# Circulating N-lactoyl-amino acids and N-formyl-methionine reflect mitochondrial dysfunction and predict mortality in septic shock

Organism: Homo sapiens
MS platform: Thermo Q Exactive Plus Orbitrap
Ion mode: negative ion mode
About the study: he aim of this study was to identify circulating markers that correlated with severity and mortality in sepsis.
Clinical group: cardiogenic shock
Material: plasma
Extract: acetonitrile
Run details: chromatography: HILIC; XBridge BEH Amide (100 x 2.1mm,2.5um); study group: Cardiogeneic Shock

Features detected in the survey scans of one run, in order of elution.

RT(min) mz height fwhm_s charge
5.65 154.062 8.7e4 7 -
5.65 136.033 8.5e4 5 -
5.65 234.976 5.8e4 6 -
5.65 129.092 5.4e4 9 -
5.65 293.176 5.3e4 9 -
5.65 138.020 4.5e4 6 -
5.67 72.009 9.2e5 5 -
5.67 203.104 2.2e5 4 -
5.67 93.010 1.4e5 91 -
5.67 112.040 1.2e5 4 -
5.71 282.057 9.3e5 5 -
5.71 364.060 7.9e5 5 -
5.71 582.979 4.8e5 7 -
5.71 255.056 4.2e5 8 -
5.71 426.961 4.0e5 6 -
5.71 127.051 2.4e5 7 -
5.73 116.972 8.1e5 36 -
5.73 590.967 7.6e5 7 -
5.73 524.995 5.9e5 6 -
5.73 70.339 5.6e5 5 -
5.73 672.971 4.8e5 8 -
5.73 508.964 4.6e5 5 -
5.73 651.011 3.6e5 6 -
5.73 732.016 3.5e5 5 -
5.73 705.985 2.8e5 10 -
5.73 501.066 2.6e5 6 -
5.75 171.028 7.7e5 17 -
5.75 127.997 7.1e5 6 -
5.75 754.973 3.4e5 7 -
5.75 836.975 3.3e5 5 -
5.77 566.043 7.5e5 5 -
5.77 732.056 4.6e5 6 -
5.77 534.017 4.5e5 17 -
5.77 362.033 3.4e5 5 -
5.77 174.037 3.3e5 9 -
5.77 648.047 2.6e5 5 -
5.77 198.027 2.4e5 5 -
5.79 645.016 3.5e5 15 -
5.79 73.002 1.9e5 10 -
5.79 109.986 1.3e5 9 -
5.81 70.340 8.8e5 10 -
5.81 455.014 8.2e5 34 -
5.81 127.997 7.5e5 30 -
5.81 822.006 5.5e5 16 -
5.81 469.057 5.1e5 15 -
5.81 809.022 5.1e5 11 2
5.81 739.501 5.0e5 16 -
5.81 76.257 5.0e5 34 -
5.81 850.024 4.6e5 17 2
5.81 79.451 4.0e5 10 -
5.81 347.020 3.8e5 33 -
5.81 118.969 3.0e5 28 -
5.81 387.284 2.8e5 11 -
5.81 280.979 2.4e5 18 -
5.81 701.023 2.3e5 11 -
5.81 386.774 2.3e5 7 -
5.81 82.114 1.5e5 7 -
5.83 961.047 7.9e5 18 -
5.83 862.003 6.4e5 13 -
5.83 686.018 4.9e5 9 2
5.83 616.497 4.8e5 16 2
5.83 554.040 3.1e5 13 -
5.83 780.503 2.9e5 11 -
5.83 96.759 2.9e5 34 -
5.83 727.521 2.6e5 11 -
5.83 920.547 2.5e5 14 -
5.83 838.546 2.2e5 7 -
5.84 140.993 8.2e5 11 -
5.84 727.020 7.8e5 6 -
5.84 768.020 7.5e5 10 -
5.84 387.006 6.6e5 21 -
5.84 873.985 5.1e5 9 -
5.84 944.005 4.9e5 8 -
5.84 698.500 4.4e5 10 -
5.84 932.027 3.9e5 16 -
5.84 676.992 2.3e5 8 -
5.84 362.981 2.1e5 15 -
5.84 226.027 1.9e5 9 -
5.84 881.050 1.5e5 7 -
5.84 70.451 1.4e5 17 -
5.86 390.034 4.4e5 18 -
5.86 128.005 3.1e5 17 -
5.86 897.508 2.7e5 34 -
5.86 973.028 2.7e5 10 -
5.86 879.546 2.1e5 14 -
5.88 962.050 3.6e5 17 -
5.88 91.030 1.8e5 9 -
5.90 413.053 8.5e5 6 -
5.90 719.084 8.4e5 6 -
5.90 331.050 8.2e5 6 -
5.90 495.056 8.1e5 3 -
5.90 801.087 4.7e5 7 -
5.90 210.050 4.7e5 7 -
5.90 577.059 2.9e5 6 -
5.90 212.075 2.5e5 332 -
5.90 743.045 2.1e5 5 -
5.92 223.130 3.0e5 15 -
5.94 258.047 4.5e5 10 -
5.94 272.012 1.6e5 11 -
5.96 318.069 6.2e5 7 -
5.96 140.109 4.3e5 10 -
5.96 141.934 4.2e5 18 -
5.96 340.050 4.0e5 9 -
5.96 482.074 2.8e5 9 -
5.98 141.029 7.9e5 13 -
5.98 517.061 7.9e5 6 -
5.98 350.045 6.0e5 6 -
5.98 599.064 5.9e5 5 -
5.98 432.048 5.3e5 6 -
5.98 211.030 3.0e5 5 -
5.98 176.044 2.7e5 9 -
5.98 293.034 2.0e5 7 -
5.98 124.998 1.4e5 11 -
5.98 238.093 1.4e5 8 -
6.00 268.042 5.7e5 6 -
6.00 172.033 1.5e5 6 -
6.00 113.035 1.4e5 6 -
6.02 213.049 8.5e5 8 -
6.02 131.046 8.2e5 8 -
6.02 141.129 2.8e5 13 -
6.02 140.905 2.4e5 18 -
6.02 292.011 2.1e5 10 -
6.02 126.017 1.7e5 9 -
6.04 595.491 1.8e5 13 -
6.04 504.971 1.3e5 6 -
6.05 193.035 6.6e5 6 -
6.05 237.049 5.5e5 5 -
6.05 97.027 3.5e5 22 -
6.05 275.038 3.4e5 5 -
6.05 329.987 2.1e5 23 -
6.05 174.037 2.1e5 8 -
6.05 181.072 1.5e5 6 -
6.05 95.025 1.3e5 7 -
6.07 950.926 2.8e5 15 -
6.07 845.465 2.0e5 11 -
6.09 168.028 8.3e5 5 -
6.09 256.091 8.3e5 6 -
6.09 332.034 6.6e5 3 -
6.09 565.969 2.8e5 17 -
6.09 648.473 9.9e4 7 -
6.11 174.088 8.9e5 5 -
6.11 228.049 5.8e5 5 -
6.11 131.083 4.9e5 6 -
6.11 545.973 4.5e5 16 -
6.11 204.970 2.8e5 11 -
6.11 815.943 2.6e5 18 -
6.11 420.098 2.2e5 5 -
6.13 532.983 9.1e5 24 -
6.13 450.980 7.3e5 22 -
6.13 802.953 3.1e5 11 -
6.13 222.911 2.8e5 16 -
6.13 222.982 2.0e5 33 -
6.13 108.007 1.9e5 21 -
6.13 247.985 1.8e5 15 -
6.15 586.974 8.9e5 16 -
6.15 143.023 8.5e5 14 -
6.15 657.499 5.6e5 11 -
6.15 751.482 5.1e5 11 -
6.15 721.958 4.6e5 10 2
6.15 598.955 4.1e5 13 -
6.15 553.988 3.9e5 11 -
6.15 647.972 3.9e5 23 -
6.15 304.849 2.9e5 7 -
6.15 874.485 2.8e5 9 -
6.15 879.547 2.6e5 9 -
6.15 328.000 2.5e5 14 -
6.15 387.281 2.1e5 24 -
6.15 304.963 2.0e5 15 -
6.15 534.493 1.9e5 16 -
6.15 781.002 1.8e5 9 -
6.15 70.451 1.5e5 5 -
6.17 832.984 6.5e5 8 -
6.17 873.985 6.1e5 10 -
6.17 594.990 5.8e5 13 -
6.17 468.995 5.7e5 10 -
6.17 368.977 5.7e5 26 -
6.17 616.020 4.4e5 8 -
6.17 106.986 3.7e5 11 -
6.17 155.033 3.7e5 37 -
6.17 628.477 3.7e5 10 2
6.17 97.027 3.5e5 10 -
6.17 699.000 3.0e5 13 -
6.17 126.006 2.9e5 11 -
6.17 966.958 2.8e5 11 1
6.17 371.014 2.4e5 11 -
6.17 354.016 2.3e5 24 -
6.17 554.040 2.3e5 11 -
6.17 226.027 2.1e5 8 -
6.17 125.993 2.1e5 10 -
6.17 961.549 1.7e5 7 -
6.19 885.963 4.9e5 10 -
6.19 575.495 4.8e5 10 -
6.19 884.956 3.5e5 16 -
6.19 915.488 2.1e5 7 -
6.21 616.497 5.8e5 11 -
6.21 635.991 5.2e5 10 -
6.21 860.995 5.1e5 11 -
6.21 223.005 4.6e5 7 -
6.21 305.200 4.5e5 7 -
6.21 739.501 4.4e5 9 -
6.21 838.043 4.3e5 11 2
6.21 386.993 4.2e5 14 -
6.21 308.031 4.2e5 34 -
6.21 944.508 2.2e5 7 -
6.21 809.524 2.1e5 6 -
6.21 360.989 1.8e5 12 -
6.21 70.451 1.5e5 5 -
6.23 798.045 9.2e5 10 -
6.23 223.029 8.6e5 13 -
6.23 791.981 8.1e5 9 2
6.23 717.043 6.7e5 10 -
6.23 411.991 6.6e5 25 1
6.23 305.000 6.1e5 11 -
6.23 727.019 6.0e5 8 -
6.23 862.003 5.9e5 8 -
6.23 669.479 4.4e5 10 -
6.23 304.843 4.3e5 9 -
6.23 305.052 4.3e5 11 -
6.23 553.012 4.1e5 11 -
6.23 710.480 4.0e5 9 -
6.23 850.023 3.9e5 7 -
6.23 79.451 3.8e5 9 -
6.23 768.522 3.7e5 11 -
6.23 729.975 3.6e5 30 -
6.23 472.037 3.6e5 7 -
6.23 645.016 3.4e5 8 -
6.23 222.907 3.4e5 10 -
6.23 223.038 3.3e5 5 -
6.23 587.475 3.2e5 9 -
6.23 845.966 2.8e5 24 -
6.23 920.547 2.4e5 8 -
6.23 117.259 1.8e5 31 -
6.23 96.009 1.6e5 171 -
6.23 410.968 1.4e5 9 -
6.25 70.340 8.8e5 9 -
6.25 778.992 8.7e5 10 -
6.25 533.991 5.5e5 11 -
6.25 809.021 5.1e5 7 -
6.25 914.986 4.6e5 8 -
6.25 113.993 4.0e5 36 -
6.25 606.971 4.0e5 15 -
6.25 803.961 4.0e5 11 -
6.25 81.991 3.8e5 38 -
6.25 780.503 3.7e5 8 -
6.25 891.024 3.6e5 8 -
6.25 688.973 3.5e5 10 -
6.25 141.934 3.5e5 10 -
6.25 73.002 3.2e5 8 -
6.25 938.946 2.8e5 6 -
6.25 289.012 2.2e5 17 -
6.25 797.542 2.0e5 7 -
6.25 238.994 1.7e5 8 -
6.25 691.193 1.7e5 16 -
6.25 88.563 1.4e5 9 -
6.27 183.014 3.1e5 30 -
6.27 763.462 2.7e5 13 -
6.27 639.956 2.6e5 21 -
6.27 91.030 2.3e5 8 -
6.28 341.109 8.7e5 7 -
6.28 100.010 5.9e5 24 -
6.30 83.025 9.0e5 7 -
6.30 101.025 7.1e5 28 -
6.30 87.009 6.5e5 5 -
6.30 104.036 5.9e5 7 -
6.30 117.019 3.6e5 8 -
6.30 621.036 3.2e5 5 -
6.30 71.014 3.0e5 9 -
6.30 76.970 2.8e5 5 -
6.30 687.008 2.4e5 6 -
6.30 176.044 2.2e5 13 -
6.30 583.042 2.1e5 5 -
6.30 84.009 1.7e5 5 -
6.30 357.029 1.5e5 6 -
6.30 113.036 1.0e5 22 -
6.32 146.046 8.0e5 5 -
6.32 240.001 6.1e5 3 -
6.32 147.030 4.6e5 6 -
6.32 132.030 4.4e5 8 -
6.32 395.056 4.3e5 5 -
6.32 457.030 3.5e5 6 -
6.32 261.073 3.2e5 5 -
6.32 112.040 3.0e5 6 -
6.32 351.009 2.9e5 5 -
6.32 431.023 2.9e5 5 -
6.32 131.035 2.7e5 28 -
6.32 85.030 2.5e5 25 -
6.32 135.027 2.4e5 6 -
6.32 293.176 2.2e5 5 -
6.32 78.265 1.9e5 5 -
6.32 733.051 1.7e5 5 -
6.32 190.036 1.7e5 3 -
6.32 247.094 1.7e5 3 -
6.32 175.072 1.2e5 3 -
6.32 368.986 1.1e5 5 -
6.32 99.020 9.2e4 22 -
6.32 370.981 7.7e4 6 -
6.34 129.019 4.7e5 5 -
6.34 341.999 2.5e5 3 -
6.34 115.004 1.8e5 18 -
6.34 117.016 1.7e5 6 -
6.34 348.999 1.6e5 7 -
6.34 201.025 1.5e5 7 -
6.34 116.072 1.4e5 22 -
6.34 523.002 1.1e5 6 -
6.34 253.032 1.1e5 5 -
6.34 112.986 1.1e5 23 -
6.34 196.983 4.9e4 13 -
6.34 77.016 4.7e4 20 -
6.36 99.003 6.4e4 11 -
6.36 710.970 5.9e4 10 -
6.36 196.054 4.6e4 5 -
6.36 117.056 4.4e4 20 -
6.36 106.059 3.7e4 21 -
6.36 229.966 3.6e4 7 -
6.38 204.971 8.2e5 14 -
6.38 112.937 7.3e5 4 -
6.38 90.010 9.3e4 24 -
6.38 176.984 9.1e4 18 -
6.38 262.955 7.0e4 21 -
6.38 154.012 5.4e4 8 -
6.38 138.999 4.3e4 15 -
6.38 120.057 4.0e4 17 -
6.40 100.986 9.3e5 23 -
6.40 83.025 7.9e5 18 -
6.40 286.974 5.2e5 16 -
6.40 164.978 2.6e5 14 -
6.40 270.943 2.5e5 11 -
6.40 516.952 1.6e5 16 -
6.40 80.012 1.6e5 13 -
6.40 182.989 1.4e5 13 -
6.40 87.045 1.4e5 25 -
6.40 474.941 1.3e5 9 -
6.40 228.932 7.9e4 11 -
6.40 106.041 6.6e4 18 -
6.40 87.020 6.2e4 22 -
6.40 376.907 5.9e4 9 -
6.40 646.878 5.2e4 7 -
6.40 498.903 3.9e4 7 -
6.40 98.036 3.3e4 16 -
6.40 507.927 3.2e4 6 -
6.40 157.087 2.8e4 16 -
6.40 148.040 2.7e4 16 -
6.42 434.949 2.2e5 10 -
6.42 144.975 2.0e5 14 -
6.42 277.042 1.6e5 5 -
6.42 162.960 1.1e5 12 -
6.42 540.913 9.9e4 7 -
6.42 556.944 8.5e4 9 -
6.42 622.916 7.5e4 7 -
6.42 132.020 5.5e4 20 -
6.42 662.909 4.5e4 7 -
6.42 94.005 3.7e4 16 -
6.42 680.957 3.7e4 6 -
6.42 487.931 3.7e4 7 -
6.42 153.031 3.5e4 17 -
6.42 130.051 3.2e4 17 -
6.42 116.934 3.1e4 15 -
6.42 94.030 2.7e4 17 -
6.42 257.045 2.5e4 7 -
6.42 744.912 2.3e4 5 -
6.44 353.149 7.3e5 13 -
6.44 215.067 6.8e5 7 1
6.44 255.060 3.6e5 7 -
6.44 105.038 2.7e5 17 -
6.44 255.048 2.0e5 7 -
6.44 508.218 1.9e5 13 -
6.44 285.990 1.4e5 10 -
6.44 389.126 1.2e5 13 -
6.44 188.939 1.2e5 11 -
6.44 325.114 1.0e5 5 -
6.44 458.910 8.8e4 9 -
6.44 335.139 8.1e4 10 -
6.44 359.045 6.4e4 6 -
6.44 288.998 5.7e4 15 -
6.44 114.936 5.1e4 17 -
6.44 123.902 4.7e4 17 -
6.44 143.071 4.1e4 16 -
6.44 337.051 4.1e4 6 -
6.44 728.881 3.6e4 7 -
6.44 89.043 3.5e4 9 -
6.44 415.142 3.4e4 10 -
6.44 123.056 3.4e4 17 -
6.44 344.958 3.3e4 9 -
6.44 157.062 3.0e4 14 -
6.44 369.980 2.4e4 6 -
6.44 686.870 2.4e4 7 -
6.44 451.983 2.2e4 5 -
6.46 92.035 8.3e5 25 -
6.46 185.076 4.5e5 12 -
6.46 229.093 2.3e5 12 -
6.46 352.946 2.2e5 11 -
6.46 416.145 2.1e5 10 -
6.46 118.041 1.7e5 18 -
6.46 392.938 1.3e5 11 -
6.46 310.935 1.2e5 10 -
6.46 435.152 9.9e4 10 -
6.46 352.146 9.4e4 9 -
6.46 123.048 7.1e4 13 -
6.46 178.072 6.2e4 9 -
6.46 149.055 6.0e4 15 -
